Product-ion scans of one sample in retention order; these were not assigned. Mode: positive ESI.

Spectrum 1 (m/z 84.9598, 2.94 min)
strong (>30%): 84.9599 85.0398 85.0762
medium (5-30%): 85.0477 85.0648
weak (<5%): 85.0841

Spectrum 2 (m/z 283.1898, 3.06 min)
strong (>30%): 95.0492 181.1224 247.1694 265.1797 283.1884
medium (5-30%): 81.0700 95.0855 109.1012 113.0597 123.1170 131.0855 133.0647 133.1012 135.0805 137.0957 163.1119 209.1172 223.1327

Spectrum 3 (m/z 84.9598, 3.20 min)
strong (>30%): 84.9598 85.0398 85.0762
medium (5-30%): 85.0289 85.0477 85.0648 85.0842

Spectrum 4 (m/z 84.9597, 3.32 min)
strong (>30%): 84.9598 85.0398
medium (5-30%): 85.0479 85.0650 85.0761
weak (<5%): 85.0843

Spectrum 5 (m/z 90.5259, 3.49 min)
strong (>30%): 79.0181 88.0233
medium (5-30%): 76.5155

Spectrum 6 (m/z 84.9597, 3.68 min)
strong (>30%): 84.9598 85.0397 85.0761
medium (5-30%): 85.0648

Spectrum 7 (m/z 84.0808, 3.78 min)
strong (>30%): 84.0446 84.0810

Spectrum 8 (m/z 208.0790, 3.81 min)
strong (>30%): 84.9598 208.0792
medium (5-30%): 102.9703 120.9809 125.9863 143.9969
weak (<5%): 149.0598 162.0074 166.0320 167.0130 192.0473 193.0556

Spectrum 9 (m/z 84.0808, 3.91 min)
strong (>30%): 84.0809
weak (<5%): 77.8299

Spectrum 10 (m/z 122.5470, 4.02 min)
strong (>30%): 79.0181 88.0232

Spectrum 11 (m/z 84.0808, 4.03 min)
strong (>30%): 84.0446 84.0810
medium (5-30%): 84.0557

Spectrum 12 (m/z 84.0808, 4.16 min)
strong (>30%): 84.0809
weak (<5%): 75.0642

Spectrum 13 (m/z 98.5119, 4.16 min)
strong (>30%): 87.0041
medium (5-30%): 90.9478 96.0095
weak (<5%): 78.0190 81.0446 81.0699 82.0288

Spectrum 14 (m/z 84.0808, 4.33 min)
strong (>30%): 84.0809
weak (<5%): 82.0720

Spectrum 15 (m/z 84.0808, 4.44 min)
strong (>30%): 84.0445 84.0810

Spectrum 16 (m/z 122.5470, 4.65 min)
strong (>30%): 79.0181 88.0232

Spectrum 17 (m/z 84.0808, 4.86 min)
strong (>30%): 84.0445 84.0809

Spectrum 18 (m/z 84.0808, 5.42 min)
strong (>30%): 84.0446
medium (5-30%): 84.0809

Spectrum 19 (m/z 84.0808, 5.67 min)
strong (>30%): 84.0445 84.0809
medium (5-30%): 84.0556

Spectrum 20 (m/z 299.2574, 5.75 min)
strong (>30%): 81.0701 83.0857 85.1013 95.0855 97.1012 109.1012 111.1168 113.0961 121.1012 123.1168 127.1117 245.2263 263.2367 299.2606
medium (5-30%): 133.1012 135.1168 147.1169 161.1325

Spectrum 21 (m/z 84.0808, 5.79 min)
strong (>30%): 84.0445 84.0809

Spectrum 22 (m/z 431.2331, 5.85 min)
strong (>30%): 263.0467 319.1093 375.1722
weak (<5%): 431.2332

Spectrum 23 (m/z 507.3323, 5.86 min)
strong (>30%): 321.1151 377.1783 378.1810 433.2406 434.2437 490.3062
medium (5-30%): 264.0501 265.0521 266.0548 320.1125 322.1175 376.1753
weak (<5%): 263.0471 319.1099 375.1719 432.2379

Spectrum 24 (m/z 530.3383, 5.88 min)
strong (>30%): 319.1091 375.1721 431.2348
medium (5-30%): 263.0466 320.1113 321.1160 376.1758 377.1777 433.2410 487.2967
weak (<5%): 89.0598 264.0485 432.2385 489.3021 530.3361

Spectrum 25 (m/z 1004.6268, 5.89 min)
strong (>30%): 319.1092 375.1721 431.2345 487.2968 518.3390
medium (5-30%): 263.0463

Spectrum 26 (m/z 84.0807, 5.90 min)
strong (>30%): 84.0809
weak (<5%): 82.5799

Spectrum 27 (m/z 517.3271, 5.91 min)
strong (>30%): 320.1125 375.1721 376.1756 432.2379 488.3011
medium (5-30%): 263.0467 264.0501 319.1089 431.2343

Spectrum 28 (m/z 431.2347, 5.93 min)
strong (>30%): 263.0467 319.1093 375.1722
weak (<5%): 431.2350

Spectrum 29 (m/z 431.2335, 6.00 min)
strong (>30%): 263.0467 319.1093 375.1722
weak (<5%): 431.2343

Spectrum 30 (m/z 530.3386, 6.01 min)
strong (>30%): 319.1092 375.1721 431.2345
medium (5-30%): 133.1011 263.0463 320.1125 321.1157 376.1751 377.1785 432.2374 433.2417 487.2982
weak (<5%): 189.1124 264.0501 265.0525 489.3021

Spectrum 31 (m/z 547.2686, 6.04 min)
strong (>30%): 119.0856 375.1723
medium (5-30%): 133.0648 263.0473 319.1086 431.2354 487.2989

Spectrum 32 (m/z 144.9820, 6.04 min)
strong (>30%): 121.9662
medium (5-30%): 100.1121 103.9556 144.9822

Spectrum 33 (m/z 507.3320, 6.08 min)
strong (>30%): 321.1152 377.1785 378.1811 434.2439 490.3068
medium (5-30%): 264.0500 265.0523 266.0547 320.1131 322.1177 339.2512 376.1759 433.2415
weak (<5%): 263.0469 319.1094 375.1740 432.2390 443.0433

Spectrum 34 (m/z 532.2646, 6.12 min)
strong (>30%): 319.1090 375.1719 431.2343 487.2968 532.2637
medium (5-30%): 263.0464

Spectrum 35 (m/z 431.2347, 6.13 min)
strong (>30%): 263.0466 319.1092 375.1721
weak (<5%): 431.2343

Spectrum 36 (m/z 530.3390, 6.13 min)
strong (>30%): 319.1095 375.1724 431.2342
medium (5-30%): 263.0462 321.1165 376.1767 377.1767 433.2417 487.2970
weak (<5%): 91.9217 264.0489 320.1104 432.2384 489.2978

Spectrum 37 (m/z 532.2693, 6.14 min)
strong (>30%): 319.1090 375.1719 431.2343 487.2968
medium (5-30%): 263.0463 532.2654

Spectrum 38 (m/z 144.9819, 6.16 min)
strong (>30%): 121.9662
medium (5-30%): 100.1121 103.9556 144.9821

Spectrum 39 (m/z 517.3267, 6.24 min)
strong (>30%): 320.1125 375.1723 376.1756 432.2380
medium (5-30%): 263.0465 264.0500 319.1092 431.2335 488.3008

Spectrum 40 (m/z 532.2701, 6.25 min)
strong (>30%): 319.1093 375.1722 431.2346 487.2972
medium (5-30%): 263.0466 532.2651

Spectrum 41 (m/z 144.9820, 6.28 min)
strong (>30%): 121.9662
medium (5-30%): 100.1121 103.9556 144.9822

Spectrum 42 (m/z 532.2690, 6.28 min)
strong (>30%): 319.1091 375.1721 431.2346 532.2648
medium (5-30%): 263.0466 487.2970

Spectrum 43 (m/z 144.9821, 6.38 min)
strong (>30%): 121.9663
medium (5-30%): 100.1121 103.9556 144.9823

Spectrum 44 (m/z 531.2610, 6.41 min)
strong (>30%): 119.0856 531.2615
medium (5-30%): 133.0648
weak (<5%): 91.0542 375.1718 376.1763

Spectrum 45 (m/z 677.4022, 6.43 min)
strong (>30%): 267.1225 268.1260 269.1282 324.1886 325.1911 530.3096 677.4027
medium (5-30%): 163.1118 164.1152 270.1310 323.1853 326.1939 417.1814 418.1839 435.1917 473.2441 474.2469 529.3066

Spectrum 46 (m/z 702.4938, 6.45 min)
strong (>30%): 184.0735 267.1226 323.1855
medium (5-30%): 86.0966 163.1118 185.0772 259.1695 415.1749 433.1871 471.2383 489.2496 527.3019 545.3175 702.4903
weak (<5%): 83.0493 125.0000 219.1745

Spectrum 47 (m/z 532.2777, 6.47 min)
strong (>30%): 119.0856 120.0889 375.1722
medium (5-30%): 133.0648 134.0681 263.0466 319.1093 431.2346 487.2973
weak (<5%): 91.0542

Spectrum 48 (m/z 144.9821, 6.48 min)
strong (>30%): 121.9662
medium (5-30%): 100.1121 103.9556 144.9823

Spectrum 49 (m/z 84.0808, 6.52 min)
strong (>30%): 84.0446 84.0558 84.0810
medium (5-30%): 84.0639

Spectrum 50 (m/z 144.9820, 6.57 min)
strong (>30%): 121.9662
medium (5-30%): 100.1121 103.9556 144.9821

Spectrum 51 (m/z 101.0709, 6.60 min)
strong (>30%): 101.0711
medium (5-30%): 101.0346 101.0789
weak (<5%): 101.1075 101.1153

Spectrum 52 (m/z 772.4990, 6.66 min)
strong (>30%): 99.0439 163.1119 219.1748 259.1689 365.1603 421.2220 513.2142 569.2760 625.3374
medium (5-30%): 83.0491 107.0490 149.0601 184.0734 260.1719 415.1761 471.2379 527.2997 681.3959

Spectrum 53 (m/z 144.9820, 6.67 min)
strong (>30%): 121.9662
medium (5-30%): 100.1121 103.9556 144.9822

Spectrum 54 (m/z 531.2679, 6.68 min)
strong (>30%): 119.0856 531.2611
medium (5-30%): 133.0648
weak (<5%): 91.0542 251.1253

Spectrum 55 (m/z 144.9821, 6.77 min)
strong (>30%): 121.9662
medium (5-30%): 100.1121 103.9556 144.9822

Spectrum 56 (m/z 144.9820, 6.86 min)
strong (>30%): 121.9662
medium (5-30%): 100.1121 103.9556 144.9821

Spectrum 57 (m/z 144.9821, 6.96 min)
strong (>30%): 121.9661
medium (5-30%): 100.1121 103.9556 144.9822

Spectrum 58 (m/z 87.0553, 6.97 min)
strong (>30%): 87.0554
weak (<5%): 78.0343

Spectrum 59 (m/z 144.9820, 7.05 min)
strong (>30%): 121.9662
medium (5-30%): 100.1121 103.9556 144.9822

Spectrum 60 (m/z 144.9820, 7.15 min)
strong (>30%): 121.9662
medium (5-30%): 100.1121 103.9556 144.9822

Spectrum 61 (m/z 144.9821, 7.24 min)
strong (>30%): 121.9662
medium (5-30%): 100.1121 103.9556 144.9822

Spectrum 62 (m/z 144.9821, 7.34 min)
strong (>30%): 121.9662
medium (5-30%): 100.1121 103.9556 144.9822

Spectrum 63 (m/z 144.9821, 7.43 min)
strong (>30%): 121.9661
medium (5-30%): 100.1121 103.9555 144.9821

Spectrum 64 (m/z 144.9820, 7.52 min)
strong (>30%): 121.9662
medium (5-30%): 100.1121 103.9556 144.9822

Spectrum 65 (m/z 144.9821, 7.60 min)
strong (>30%): 100.1121 121.9662
medium (5-30%): 103.9556 144.9823

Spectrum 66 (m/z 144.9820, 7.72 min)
strong (>30%): 121.9662
medium (5-30%): 100.1121 103.9556 144.9823

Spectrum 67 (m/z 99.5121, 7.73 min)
strong (>30%): 82.0653 83.0855

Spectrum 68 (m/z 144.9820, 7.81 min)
strong (>30%): 121.9662
medium (5-30%): 100.1121 103.9556 144.9821

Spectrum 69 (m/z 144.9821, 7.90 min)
strong (>30%): 121.9662
medium (5-30%): 100.1121 103.9556 144.9823

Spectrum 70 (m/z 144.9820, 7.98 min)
strong (>30%): 121.9662
medium (5-30%): 100.1121 103.9557 144.9821

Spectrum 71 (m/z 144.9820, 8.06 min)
strong (>30%): 121.9662
medium (5-30%): 100.1121 103.9556 144.9823

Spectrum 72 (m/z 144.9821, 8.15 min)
strong (>30%): 121.9663
medium (5-30%): 100.1121 103.9556 144.9824

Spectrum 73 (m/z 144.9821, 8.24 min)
strong (>30%): 121.9662
medium (5-30%): 100.1122 103.9556 144.9822

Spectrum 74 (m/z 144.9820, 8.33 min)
strong (>30%): 121.9663
medium (5-30%): 100.1122 103.9557 144.9823

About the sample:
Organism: Homo sapiens
Instrument: Q Exactive
Method: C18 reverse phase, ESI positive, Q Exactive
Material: tooth powder
Clinical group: no disease reported
Extract: methanol-water (1:1)
Study: phase2 1000 teeth
Tags: Teeth, Stains
Accession: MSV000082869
